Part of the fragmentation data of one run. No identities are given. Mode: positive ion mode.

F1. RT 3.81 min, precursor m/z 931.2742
**SHORT [up to 15%]** 665.9790; 554.0714; 516.1763; 479.1384; 476.9681; 369.1470; 364.1621; 268.1024
**MEDIUM [15 to 50%]** 478.1387
**TALL [over 50%]** 477.1357

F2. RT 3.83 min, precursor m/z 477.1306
**SHORT [up to 15%]** 348.0767; 175.0366; 167.0316; 166.7991; 166.0417; 163.0373; 153.0538; 117.0344
**MEDIUM [15 to 50%]** 347.0722
**TALL [over 50%]** 477.1377

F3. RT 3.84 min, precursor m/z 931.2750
**SHORT [up to 15%]** 681.7100; 544.9124; 479.1390; 477.2110; 448.0488; 371.0610; 347.0781; 321.9611
**MEDIUM [15 to 50%]** 478.1411
**TALL [over 50%]** 477.1360

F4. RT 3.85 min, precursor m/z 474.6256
**SHORT [up to 15%]** 323.0357; 163.0902
**MEDIUM [15 to 50%]** 363.0378; 347.0783; 335.0297; 273.0216; 255.0208; 164.0437; 127.0440
**TALL [over 50%]** 163.0387

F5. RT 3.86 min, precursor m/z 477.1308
**SHORT [up to 15%]** 405.1376; 327.0595; 293.2371; 167.0271; 164.0411; 163.0420; 152.9893; 145.0280
**MEDIUM [15 to 50%]** 347.0744
**TALL [over 50%]** 477.1365

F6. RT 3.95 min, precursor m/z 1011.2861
**MEDIUM [15 to 50%]** 559.1481; 514.1652; 479.1327; 478.1463; 329.0830; 251.0581
**TALL [over 50%]** 558.1415; 557.1497; 477.1335; 399.1246

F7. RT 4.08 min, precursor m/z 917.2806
**MEDIUM [15 to 50%]** 757.2144; 565.9633; 464.1602; 451.1047; 419.1604; 350.9863; 263.1142
**TALL [over 50%]** 789.9974; 677.9786; 463.1426

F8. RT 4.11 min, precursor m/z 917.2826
**MEDIUM [15 to 50%]** 678.1036; 677.9841; 657.9722; 419.1327; 247.9455
**TALL [over 50%]** 789.9885; 477.1352; 463.1469; 285.0974; 263.1190

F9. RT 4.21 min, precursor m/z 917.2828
**MEDIUM [15 to 50%]** 789.9937; 677.9736; 565.9534; 545.9654; 477.1380; 464.1575; 351.1746; 285.0605; 263.1183
**TALL [over 50%]** 463.1452

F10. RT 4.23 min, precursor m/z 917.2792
**MEDIUM [15 to 50%]** 464.1427; 433.1474; 393.0268; 320.9129; 263.1164; 205.0467
**TALL [over 50%]** 789.9935; 677.9778; 463.1443; 264.1209

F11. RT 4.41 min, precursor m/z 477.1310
**SHORT [up to 15%]** 349.0756; 348.0806; 333.0762; 297.0945; 255.0264; 164.0407; 153.0538
**MEDIUM [15 to 50%]** 347.0735; 163.0385
**TALL [over 50%]** 477.1356

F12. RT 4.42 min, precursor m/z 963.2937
**SHORT [up to 15%]** 482.3989; 477.1406; 415.9246; 351.0828; 283.8320; 163.0426; 146.0308
**MEDIUM [15 to 50%]** 511.1788; 510.1642
**TALL [over 50%]** 509.1617

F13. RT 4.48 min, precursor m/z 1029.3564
**MEDIUM [15 to 50%]** 575.2209; 573.1960; 378.1167; 377.1129
**TALL [over 50%]** 572.1930; 571.1899; 410.1421; 409.1386; 392.1312; 391.1279

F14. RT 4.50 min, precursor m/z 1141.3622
**SHORT [up to 15%]** 573.1993; 392.1313; 378.1171; 359.1036
**MEDIUM [15 to 50%]** 572.1936; 410.1415; 391.1289; 377.1130
**TALL [over 50%]** 571.1916; 409.1393

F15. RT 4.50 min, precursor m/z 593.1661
**MEDIUM [15 to 50%]** 593.1706; 431.1181; 399.0937; 391.1256; 329.0526; 300.0818; 299.0767; 285.0645; 173.0217
**TALL [over 50%]** 361.0787

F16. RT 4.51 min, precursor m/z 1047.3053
**SHORT [up to 15%]** 595.1830; 477.1336; 400.1020; 399.0938; 329.0536; 205.0453
**MEDIUM [15 to 50%]** 594.1777; 431.1215
**TALL [over 50%]** 593.1735; 361.0783

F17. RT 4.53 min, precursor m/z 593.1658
**SHORT [up to 15%]** 285.0634
**MEDIUM [15 to 50%]** 431.1181; 399.0976; 391.1319; 362.0818; 359.1042; 299.0828; 173.0208
**TALL [over 50%]** 361.0812; 329.0535

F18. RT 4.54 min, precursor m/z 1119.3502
**SHORT [up to 15%]** 392.1334; 378.1177; 321.0899
**MEDIUM [15 to 50%]** 572.1948; 410.1416; 391.1314; 377.1144; 359.1003
**TALL [over 50%]** 571.1924; 409.1388

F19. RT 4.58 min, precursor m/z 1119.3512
**SHORT [up to 15%]** 379.1108; 378.1155; 359.1072
**MEDIUM [15 to 50%]** 573.1896; 572.1942; 410.1443; 377.1102
**TALL [over 50%]** 571.1926; 409.1409; 391.1302

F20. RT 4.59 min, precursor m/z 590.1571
**MEDIUM [15 to 50%]** 431.1200; 409.1354; 399.0923; 395.0518; 391.1251; 377.1125; 329.0519; 173.0228
**TALL [over 50%]** 571.1908; 361.0791

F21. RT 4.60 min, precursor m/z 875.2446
**MEDIUM [15 to 50%]** 609.1275; 572.1945; 447.0841; 410.1409; 392.1276; 377.1129; 377.0401
**TALL [over 50%]** 571.1903; 409.1376; 391.1299

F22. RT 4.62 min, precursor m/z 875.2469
**MEDIUM [15 to 50%]** 609.1329; 572.2003; 465.0951; 447.0833; 410.1380; 377.1133; 377.0430
**TALL [over 50%]** 571.1889; 409.1378; 391.1279

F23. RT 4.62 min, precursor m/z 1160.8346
**SHORT [up to 15%]** 595.1775; 572.1886; 431.1193; 409.1385; 399.0952; 377.1146; 361.0786
**MEDIUM [15 to 50%]** 594.1757; 571.1913
**TALL [over 50%]** 593.1736

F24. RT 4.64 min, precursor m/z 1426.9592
**SHORT [up to 15%]** 594.1696; 593.1674; 573.1899; 410.1404; 391.1281; 378.1167; 377.1079
**MEDIUM [15 to 50%]** 572.1971; 409.1386
**TALL [over 50%]** 571.1898

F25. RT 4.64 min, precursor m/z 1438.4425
**SHORT [up to 15%]** 595.1769; 573.2064
**MEDIUM [15 to 50%]** 594.1704; 572.1932; 410.1410; 391.1314; 377.1115
**TALL [over 50%]** 593.1714; 571.1918; 409.1411

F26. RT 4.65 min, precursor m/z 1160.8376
**SHORT [up to 15%]** 595.1857; 572.1945; 431.1212; 409.1390; 399.0890; 377.1128; 361.0779
**MEDIUM [15 to 50%]** 594.1751; 571.1896
**TALL [over 50%]** 593.1724

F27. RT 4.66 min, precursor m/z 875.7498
**MEDIUM [15 to 50%]** 609.1367; 572.1923; 447.0826; 410.1354; 396.0670; 359.1001
**TALL [over 50%]** 571.1918; 409.1386; 391.1273; 377.1105

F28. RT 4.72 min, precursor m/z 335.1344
**SHORT [up to 15%]** 288.0938; 276.1178; 247.1247; 233.1068
**MEDIUM [15 to 50%]** 304.1134; 275.1189; 261.1031; 260.0991; 232.0997
**TALL [over 50%]** 303.1133

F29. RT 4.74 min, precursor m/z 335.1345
**SHORT [up to 15%]** 261.0993; 258.0884; 233.1085
**MEDIUM [15 to 50%]** 335.1358; 304.1165; 288.0906; 275.1165; 260.0953; 218.0853
**TALL [over 50%]** 303.1123

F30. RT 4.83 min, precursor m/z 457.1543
**SHORT [up to 15%]** 421.1381; 329.0916; 209.0742; 195.0723
**MEDIUM [15 to 50%]** 407.1251; 389.1139; 180.0686; 145.0309; 135.0409
**TALL [over 50%]** 163.0388

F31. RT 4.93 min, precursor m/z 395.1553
**SHORT [up to 15%]** 336.1409; 308.1531; 307.1472; 276.1243; 219.0896; 170.0950
**MEDIUM [15 to 50%]** 275.1203; 248.1298
**TALL [over 50%]** 335.1380; 247.1232

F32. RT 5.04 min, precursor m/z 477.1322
**SHORT [up to 15%]** 315.0985; 297.0998; 253.0959; 237.0058; 185.0381; 174.1136; 161.0253; 109.0629
**MEDIUM [15 to 50%]** 347.0703
**TALL [over 50%]** 477.1353

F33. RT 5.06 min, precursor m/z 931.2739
**SHORT [up to 15%]** 526.6330; 520.6303; 495.1285; 479.1439; 411.3062; 347.0739; 211.1016; 163.0429
**MEDIUM [15 to 50%]** 478.1400
**TALL [over 50%]** 477.1370

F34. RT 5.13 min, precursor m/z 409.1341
**MEDIUM [15 to 50%]** 363.1327; 359.1030; 290.1021; 289.0600; 232.0997; 170.0965; 165.0532
**TALL [over 50%]** 391.1306; 289.0966; 181.0775

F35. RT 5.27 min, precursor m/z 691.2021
**MEDIUM [15 to 50%]** 649.3148; 410.1366; 392.1226; 378.1246; 377.1104; 359.1004; 121.0285
**TALL [over 50%]** 409.1410; 391.1299; 279.0977

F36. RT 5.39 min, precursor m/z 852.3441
**MEDIUM [15 to 50%]** 307.1665; 294.0956; 224.1466; 223.1412; 211.0990; 178.0870
**TALL [over 50%]** 351.1586; 336.1591; 308.1121; 293.1127

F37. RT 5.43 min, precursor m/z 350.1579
**SHORT [up to 15%]** 341.6581; 341.1583; 299.1460; 274.1415; 249.1343; 247.1221; 234.1236; 144.0808
**MEDIUM [15 to 50%]** 319.1422
**TALL [over 50%]** 350.1602

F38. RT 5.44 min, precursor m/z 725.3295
**SHORT [up to 15%]** 473.0586; 395.1600; 279.0999; 223.1075
**MEDIUM [15 to 50%]** 312.1086; 298.0916; 280.0815; 253.1159; 182.0792
**TALL [over 50%]** 297.1081

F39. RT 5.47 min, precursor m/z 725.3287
**SHORT [up to 15%]** 725.3308; 300.0927; 280.0832; 218.1213; 191.8861
**MEDIUM [15 to 50%]** 312.1074; 298.0943; 253.1187; 182.0833
**TALL [over 50%]** 297.1077

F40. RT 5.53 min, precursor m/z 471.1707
**MEDIUM [15 to 50%]** 403.1223; 375.1034; 357.0864; 226.0761; 195.0672; 163.0401
**TALL [over 50%]** 421.1427; 389.1153; 289.0609; 180.0699

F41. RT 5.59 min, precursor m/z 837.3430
**SHORT [up to 15%]** 293.1152; 281.1132; 263.0741; 262.0694; 261.0872; 170.1022
**MEDIUM [15 to 50%]** 280.0967; 235.1060; 164.0737
**TALL [over 50%]** 279.0958

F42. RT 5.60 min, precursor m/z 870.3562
**MEDIUM [15 to 50%]** 352.1557; 336.1572; 326.1184; 310.1180; 307.1694; 296.1147; 293.1153; 178.0835
**TALL [over 50%]** 351.1536; 308.1114

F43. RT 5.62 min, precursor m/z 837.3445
**SHORT [up to 15%]** 294.1022; 292.1639; 281.1142; 261.0854; 237.1237
**MEDIUM [15 to 50%]** 280.1009; 262.0720; 235.1081; 164.0705
**TALL [over 50%]** 279.0968

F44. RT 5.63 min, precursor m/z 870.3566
**MEDIUM [15 to 50%]** 352.1512; 311.1335; 309.1089; 307.1620; 292.1615; 185.1069; 178.0841
**TALL [over 50%]** 351.1566; 336.1555; 308.1124

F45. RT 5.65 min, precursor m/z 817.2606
**SHORT [up to 15%]** 411.1448; 391.1279; 382.1476; 377.1107; 363.1339; 359.1015; 336.1255
**MEDIUM [15 to 50%]** 410.1423; 381.1449
**TALL [over 50%]** 409.1398

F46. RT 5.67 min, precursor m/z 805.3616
**SHORT [up to 15%]** 803.2761; 450.1955; 447.2177; 431.1165; 269.2829; 208.0970; 180.1084; 160.0719
**MEDIUM [15 to 50%]** 273.1483
**TALL [over 50%]** 272.1495

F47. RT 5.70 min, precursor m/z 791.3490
**SHORT [up to 15%]** 277.1156; 274.1582; 269.0185; 226.9991; 180.1032; 131.8307
**MEDIUM [15 to 50%]** 273.1531; 258.1314; 240.1203
**TALL [over 50%]** 272.1495

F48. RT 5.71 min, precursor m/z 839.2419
**SHORT [up to 15%]** 409.1384; 336.1582; 294.0965; 280.0965; 279.0986; 235.1047; 164.0672
**MEDIUM [15 to 50%]** 432.1236; 387.1318
**TALL [over 50%]** 431.1197

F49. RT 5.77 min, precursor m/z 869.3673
**MEDIUM [15 to 50%]** 351.1544; 337.1594; 308.1118; 294.1153; 292.1646; 276.0856; 249.1220; 178.0885
**TALL [over 50%]** 336.1553; 293.1121

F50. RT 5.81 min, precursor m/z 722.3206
**MEDIUM [15 to 50%]** 298.0906; 293.1183; 222.1335; 222.1281; 185.1082; 179.0928; 172.1050; 166.0878
**TALL [over 50%]** 221.1276; 178.0870

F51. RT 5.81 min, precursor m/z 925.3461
**MEDIUM [15 to 50%]** 923.0190; 693.2664; 565.2114; 381.1779; 311.1377; 301.1386; 185.1061
**TALL [over 50%]** 925.3488; 922.0103; 543.2296

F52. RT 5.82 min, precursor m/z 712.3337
**SHORT [up to 15%]** 391.1247; 359.0974; 313.0983; 286.1248; 240.0841; 236.0974; 222.1148
**MEDIUM [15 to 50%]** 285.1153; 254.1009
**TALL [over 50%]** 284.1134

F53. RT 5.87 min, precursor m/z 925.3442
**MEDIUM [15 to 50%]** 789.9821; 382.1898; 381.1826; 311.1402; 185.1065
**TALL [over 50%]** 925.3506; 923.0117; 922.0107; 565.2095; 543.2349

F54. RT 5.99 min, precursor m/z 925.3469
**SHORT [up to 15%]** 925.3546; 789.9937; 677.9695; 565.2225; 544.2342; 377.1189; 333.1137
**MEDIUM [15 to 50%]** 923.0070; 543.2390
**TALL [over 50%]** 922.0078

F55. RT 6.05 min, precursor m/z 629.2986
**SHORT [up to 15%]** 268.1589; 243.1273; 208.0933; 141.0921
**MEDIUM [15 to 50%]** 629.3054; 230.1084; 211.0987; 141.0566
**TALL [over 50%]** 229.1080; 179.0698

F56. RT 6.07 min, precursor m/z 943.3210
**MEDIUM [15 to 50%]** 763.2706; 619.2237; 602.2293; 499.1445
**TALL [over 50%]** 782.2799; 781.2838; 601.2184; 583.2094; 569.1874; 531.1787

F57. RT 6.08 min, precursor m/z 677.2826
**MEDIUM [15 to 50%]** 516.2421; 497.2263; 443.1813; 354.1923; 336.1519; 293.1144; 281.1266; 252.0886
**TALL [over 50%]** 515.2368; 353.1858

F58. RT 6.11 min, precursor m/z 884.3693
**SHORT [up to 15%]** 352.1581; 340.1419; 326.1228; 296.1145; 250.1045; 223.1467
**MEDIUM [15 to 50%]** 309.1150; 307.1631
**TALL [over 50%]** 351.1556; 308.1121

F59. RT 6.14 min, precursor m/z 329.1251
**SHORT [up to 15%]** 327.1166; 315.1062; 313.0995; 302.1065; 301.1000; 270.1101; 268.0970
**MEDIUM [15 to 50%]** 314.1030; 269.1077
**TALL [over 50%]** 329.1288

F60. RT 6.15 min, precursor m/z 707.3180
**MEDIUM [15 to 50%]** 351.1543; 313.1120; 308.1095; 294.1009; 281.1086; 235.1105; 164.0720
**TALL [over 50%]** 312.1089; 280.0811; 279.0972

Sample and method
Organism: Psychotria acuminata
Acquired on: impact
Preparation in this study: Plant extracts analysed at 10x, 20x or 100x dilution by LC-MS/MS on a Bruker impact QTOF.
Dose: 100x dilution
Material: plant extract
Title: Psychotria Plant Extracts
Tags: Psychotria, Plant
